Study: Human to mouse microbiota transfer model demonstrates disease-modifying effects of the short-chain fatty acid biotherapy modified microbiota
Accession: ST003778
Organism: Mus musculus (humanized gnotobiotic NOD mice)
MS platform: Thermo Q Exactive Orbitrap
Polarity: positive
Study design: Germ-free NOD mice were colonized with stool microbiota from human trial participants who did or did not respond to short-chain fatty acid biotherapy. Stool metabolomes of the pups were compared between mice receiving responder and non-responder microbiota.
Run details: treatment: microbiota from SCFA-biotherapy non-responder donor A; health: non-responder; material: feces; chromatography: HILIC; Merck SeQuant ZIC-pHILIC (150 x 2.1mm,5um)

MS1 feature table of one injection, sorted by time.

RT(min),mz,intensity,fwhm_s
11.06,236.067,1.5e6,23
11.06,241.107,1.2e6,56
11.06,147.077,1.2e6,27
11.06,414.163,9.8e5,21
11.06,92.110,9.8e5,13
11.07,228.098,3.0e6,19
11.07,196.061,2.4e6,58
11.07,159.063,1.6e6,27
11.07,180.066,1.2e6,23
11.09,327.154,2.3e6,20
11.09,278.090,2.3e6,35
11.09,227.053,1.9e6,16
11.09,255.146,1.1e6,25
11.09,217.070,1.0e6,12
11.10,332.151,3.4e6,21
11.10,174.124,3.1e6,15
11.10,183.075,2.5e6,18
11.10,376.194,1.3e6,14
11.10,382.198,1.3e6,24
11.10,340.123,1.2e6,52
11.12,334.092,2.0e6,22
11.12,553.263,1.4e6,27
11.12,363.176,1.1e6,9
11.12,180.116,1.1e6,14
11.12,275.160,1.1e6,32
11.12,288.123,1.0e6,15
11.13,176.092,4.4e6,19
11.13,344.133,2.2e6,32
11.13,371.182,1.3e6,56
11.13,129.066,1.1e6,17
11.15,278.150,2.2e6,15
11.15,281.144,1.4e6,6
11.15,292.166,1.1e6,12
11.15,364.160,1.1e6,30
11.15,379.150,9.9e5,28
11.16,176.129,2.1e6,16
11.16,282.108,1.9e6,15
11.16,298.114,1.7e6,16
11.16,118.095,1.5e6,13
11.16,285.144,1.5e6,58
11.16,302.123,1.2e6,7
11.16,298.149,1.0e6,11
11.18,187.072,2.8e6,15
11.18,328.101,1.3e6,86
11.18,253.070,1.3e6,45
11.18,152.071,1.2e6,28
11.19,322.129,1.2e6,36
11.19,906.494,1.0e6,15
11.21,128.071,5.0e6,31
11.21,374.158,4.7e6,46
11.21,274.128,2.5e6,56
11.21,209.092,1.3e6,23
11.21,180.124,1.0e6,26
11.21,191.117,9.9e5,9
11.22,204.033,3.5e6,20
11.22,358.149,1.4e6,64
11.22,333.103,1.2e6,13
11.24,165.103,2.0e6,13
11.24,164.092,1.3e6,22
11.24,430.157,1.1e6,48
11.24,321.076,1.1e6,20
11.25,265.155,2.2e6,15
11.25,341.134,1.8e6,33
11.25,231.086,1.7e6,26
11.25,155.054,1.4e6,15
11.27,219.134,5.1e6,15
11.27,188.103,3.8e6,18
11.27,236.129,3.0e6,12
11.27,158.093,2.9e6,15
11.27,195.113,2.5e6,15
11.27,238.129,2.3e6,15
11.27,245.161,1.4e6,17
11.27,211.095,1.3e6,16
11.27,409.171,1.3e6,16
11.27,266.160,1.2e6,44
11.27,522.212,1.1e6,25
11.28,322.189,4.1e6,17
11.28,271.129,2.8e6,54
11.28,147.066,2.4e6,20
11.28,178.108,1.9e6,39
11.28,119.055,1.2e6,10
11.28,368.154,1.2e6,25
11.28,343.198,1.2e6,15
11.28,338.123,1.2e6,20
11.28,190.071,1.1e6,37
11.30,344.169,2.0e6,39
11.30,194.118,1.7e6,45
11.30,240.109,1.3e6,15
11.30,254.124,1.1e6,30
11.31,294.182,3.9e6,15
11.31,323.161,1.5e6,76
11.31,172.097,1.1e6,26
11.33,216.098,4.3e6,33
11.33,191.103,3.4e6,28
11.33,256.130,2.6e6,35
11.33,228.123,1.2e6,45
11.33,202.072,1.1e6,27
11.33,281.162,1.1e6,15
11.34,187.058,3.9e6,19
11.34,357.164,3.6e6,29
11.34,359.241,3.3e6,24
11.34,296.074,2.9e6,17
11.34,180.087,2.1e6,25
11.34,243.098,2.0e6,28
11.34,182.093,1.9e6,16
11.34,104.053,1.7e6,10
11.34,333.155,1.7e6,15
11.34,291.107,1.5e6,28
11.34,280.165,1.2e6,23
11.34,415.173,1.1e6,49
11.36,272.136,3.7e6,14
11.36,264.087,2.4e6,21
11.36,385.256,1.0e6,16
11.37,401.193,1.6e6,36
11.37,321.145,1.4e6,35
11.37,352.187,1.2e6,34
11.39,356.709,4.5e6,19
11.39,410.130,3.2e6,18
11.39,380.156,3.1e6,32
11.39,307.165,2.0e6,16
11.39,345.131,1.7e6,24
11.39,182.103,1.6e6,16
11.39,314.172,1.5e6,20
11.39,307.103,1.3e6,47
11.39,146.082,1.2e6,27
11.40,277.118,4.4e6,18
11.40,341.170,2.0e6,32
11.40,389.251,1.1e6,25
11.40,398.203,1.0e6,14
11.40,336.192,1.0e6,19
11.42,361.245,2.2e6,34
11.42,344.092,1.8e6,15
11.42,371.159,1.5e6,9
11.43,186.088,2.1e6,20
11.43,331.100,2.0e6,47
11.45,185.043,1.4e6,16
11.45,351.131,1.0e6,23
11.47,331.235,4.7e6,39
11.47,249.124,2.3e6,16
11.47,251.140,1.8e6,22
11.47,375.224,1.4e6,26
11.48,371.161,2.4e6,11
11.50,188.056,1.3e6,16
11.50,396.129,1.3e6,63
11.50,210.113,1.2e6,15
11.50,231.134,9.8e5,37
11.51,434.166,3.7e6,54
11.51,283.128,2.9e6,39
11.51,138.055,2.4e6,22
11.51,315.118,2.4e6,20
11.51,391.189,1.8e6,24
11.51,180.077,1.4e6,15
11.53,313.138,2.1e6,35
11.53,240.098,2.0e6,18
11.53,219.087,1.9e6,33
11.54,276.144,4.8e6,17
11.54,456.149,1.4e6,61
11.54,290.087,1.0e6,8
11.56,241.082,1.3e6,26
11.57,293.114,2.8e6,30
11.57,225.087,1.9e6,29
11.57,334.150,1.3e6,47
11.59,286.142,2.3e6,37
11.59,158.045,2.3e6,21
11.60,197.054,2.4e6,18
11.60,243.134,1.5e6,33
11.60,205.138,1.1e6,19
11.62,188.071,4.4e6,16
11.62,207.087,2.3e6,21
11.62,233.113,1.2e6,17
11.63,295.166,3.4e6,21
11.63,240.123,3.0e6,18
11.63,320.163,2.5e6,16
11.63,412.146,2.3e6,23
11.63,329.171,1.3e6,83
11.63,199.064,1.2e6,11
11.63,514.251,1.2e6,53
11.63,237.087,1.1e6,19
11.63,417.199,1.0e6,10
11.65,197.093,4.7e6,20
11.65,153.055,1.6e6,23
11.65,188.111,1.4e6,19
11.65,171.066,1.3e6,49
11.66,176.129,2.0e6,16
11.66,140.082,1.6e6,12
11.68,203.140,1.2e6,15
11.69,306.119,3.0e6,108
11.69,211.106,2.9e6,15
11.69,217.069,1.5e6,38
11.69,375.140,1.2e6,15
11.69,189.142,1.2e6,12
11.69,349.160,1.1e6,33
11.71,414.203,2.8e6,18
11.71,345.225,1.7e6,26
11.71,362.144,1.6e6,36
11.71,357.250,1.4e6,27
11.71,291.134,1.4e6,17
11.74,452.177,1.5e6,126
11.74,434.227,1.3e6,18
11.74,333.166,1.1e6,24
11.74,417.189,9.8e5,6
11.75,418.230,1.8e6,19
11.75,271.092,1.3e6,15
11.75,314.144,1.1e6,42
11.75,239.090,1.0e6,21
11.78,222.134,4.2e6,15
11.78,127.050,3.5e6,20
11.78,318.167,1.4e6,28
11.78,413.193,1.0e6,26
11.80,264.109,3.8e6,44
11.80,379.199,3.7e6,15
11.80,446.262,1.2e6,18
11.80,342.119,1.0e6,33
11.82,227.114,1.3e6,16
11.82,222.055,1.0e6,15
11.82,256.094,1.0e6,24
11.83,148.097,4.3e6,34
11.83,214.108,2.9e6,23
11.83,279.109,2.1e6,19
11.83,267.098,1.4e6,23
11.85,331.162,3.6e6,26
11.85,346.112,2.7e6,28
11.85,289.207,2.3e6,29
11.85,213.088,2.3e6,17
11.85,310.176,2.3e6,48
11.85,301.139,2.1e6,21
11.85,310.091,1.4e6,55
11.85,285.157,1.2e6,15
11.85,263.151,9.7e5,11
11.86,202.119,2.3e6,17
11.86,184.072,2.1e6,25
11.86,351.176,1.7e6,18
11.86,373.160,1.1e6,36
11.88,386.157,2.0e6,17
11.88,306.150,1.5e6,10
11.88,180.066,1.1e6,16
11.89,112.051,3.8e6,18
11.89,319.151,2.2e6,33
11.89,177.088,1.6e6,54
11.89,188.038,1.3e6,13
11.89,192.124,1.1e6,23
11.91,145.048,1.3e6,10
11.92,205.082,3.5e6,29
11.92,266.076,3.0e6,14
11.94,319.100,3.8e6,36
11.94,355.149,2.7e6,25
11.94,332.193,2.4e6,30
11.94,183.066,1.9e6,15
11.95,228.098,4.1e6,20
11.95,388.256,2.5e6,39
11.95,263.112,2.4e6,18
11.95,272.149,2.2e6,24
11.95,212.129,1.1e6,19
11.95,234.044,9.9e5,17
11.97,246.097,4.0e6,68
11.97,206.045,2.3e6,31
11.97,293.150,1.4e6,22
11.97,313.153,1.0e6,16
11.98,273.107,3.4e6,35
11.98,208.635,1.3e6,25
11.98,237.124,1.1e6,21
12.00,198.088,5.1e6,17
12.00,427.183,3.7e6,18
12.00,329.085,2.9e6,73
12.00,165.055,1.8e6,16
12.00,253.082,1.5e6,15
12.00,185.057,1.3e6,15
12.00,349.177,1.2e6,24
12.00,264.145,1.1e6,40
12.00,285.055,1.1e6,15
12.01,312.144,1.2e6,23
12.01,499.203,1.2e6,52
12.03,347.125,3.1e6,28
12.03,304.139,3.0e6,26
12.03,295.092,1.1e6,59
12.04,144.077,2.0e6,14
12.04,313.176,1.4e6,22
12.06,226.119,1.3e6,23
12.06,304.187,1.1e6,25
12.06,209.139,1.1e6,15
12.07,213.124,4.1e6,111
12.07,325.101,2.1e6,16
12.07,168.102,2.1e6,15
12.07,375.236,1.3e6,12
12.07,331.130,1.2e6,51
12.09,218.139,1.7e6,27
12.09,217.155,1.3e6,16
12.09,200.129,1.0e6,26
12.10,187.072,4.5e6,16
12.10,363.140,2.8e6,16
12.10,415.172,1.3e6,14
12.10,246.060,1.1e6,15
12.12,168.066,3.9e6,18
12.12,344.133,2.0e6,25
12.13,399.185,2.0e6,7
12.13,345.225,2.0e6,29
12.13,209.054,1.2e6,15
12.13,209.093,1.1e6,19
12.13,360.129,1.0e6,39
12.13,210.113,1.0e6,41
12.15,325.139,2.5e6,36
12.15,302.122,1.3e6,54
12.15,383.192,1.0e6,18
12.16,297.105,3.4e6,55
12.16,287.160,2.5e6,14
12.16,247.080,1.5e6,31
12.16,211.145,1.3e6,16
12.16,159.077,1.3e6,19
12.18,204.124,4.9e6,28
12.18,196.061,4.2e6,25
12.18,173.043,3.8e6,22
12.18,279.132,3.1e6,17
12.18,235.108,2.0e6,16
12.18,319.132,1.3e6,24
12.18,195.025,1.3e6,15
12.19,397.135,2.0e6,15
12.19,421.183,1.7e6,13
12.19,497.758,1.5e6,22
12.19,309.143,1.1e6,18
12.19,358.148,9.8e5,22
12.21,318.081,4.5e6,22
12.21,228.033,1.4e6,18
12.21,433.039,1.3e6,62
12.21,341.147,1.3e6,12
12.21,387.176,1.0e6,12
12.22,276.108,1.9e6,31
12.22,181.098,1.8e6,15
12.22,255.097,1.7e6,44
12.22,268.081,1.4e6,66
12.22,383.043,1.1e6,19
12.22,471.193,1.0e6,17
12.22,303.155,1.0e6,26
12.24,360.165,5.1e6,34
12.24,411.057,3.1e6,57
12.24,201.096,2.3e6,14
12.24,271.141,2.0e6,15
12.24,402.147,1.1e6,10
12.24,498.259,1.0e6,28
12.24,375.224,1.0e6,13
12.25,224.113,3.8e6,64
12.25,296.114,2.5e6,36
12.25,374.240,2.4e6,33
12.25,310.129,1.3e6,43
12.25,225.124,1.2e6,29
12.25,417.246,1.1e6,25
12.27,203.103,4.4e6,20
12.27,399.177,2.5e6,21
12.27,225.074,1.6e6,25
12.27,214.119,1.6e6,22
12.27,339.117,1.5e6,26
12.27,147.077,1.1e6,20
12.27,356.134,9.9e5,16
12.28,203.140,2.4e6,15
12.28,332.171,2.0e6,19
12.28,368.191,1.1e6,19
12.28,373.172,1.0e6,12
12.30,289.153,2.4e6,19
12.30,194.103,1.2e6,34
12.30,340.063,9.7e5,19
12.30,326.123,9.7e5,12
12.31,280.105,4.3e6,29
12.31,407.105,1.5e6,15
12.31,317.085,1.5e6,45
12.31,317.135,1.3e6,38
12.31,402.246,1.2e6,29
12.33,254.150,3.8e6,17
12.33,371.195,2.7e6,19
12.33,274.140,2.6e6,20
12.33,276.096,2.3e6,23
12.33,411.138,1.4e6,20
12.35,291.155,3.2e6,26
12.35,339.154,3.0e6,46
12.35,286.141,2.1e6,20
12.35,389.239,1.6e6,28
12.35,493.174,1.4e6,21
12.36,241.130,4.6e6,17
12.36,288.190,4.1e6,13
12.36,371.144,3.1e6,25
12.36,340.162,2.4e6,15
12.36,262.093,1.8e6,30
12.38,257.113,3.0e6,15
12.38,148.097,2.5e6,20
12.38,224.129,1.9e6,18
12.38,309.129,1.5e6,16
12.38,291.119,1.4e6,46
12.38,247.141,1.3e6,16
12.38,404.165,1.2e6,25
12.38,222.077,1.1e6,34
12.39,231.085,1.0e6,20
12.41,400.147,1.1e6,9
12.42,299.122,4.0e6,25
12.42,208.118,3.5e6,29
12.42,345.165,3.4e6,17
12.42,206.066,2.5e6,15
12.42,345.129,2.1e6,32
12.42,605.181,1.8e6,16
12.42,279.119,1.4e6,14
12.42,282.119,1.2e6,31
12.42,312.129,1.0e6,26
12.42,430.157,9.8e5,15
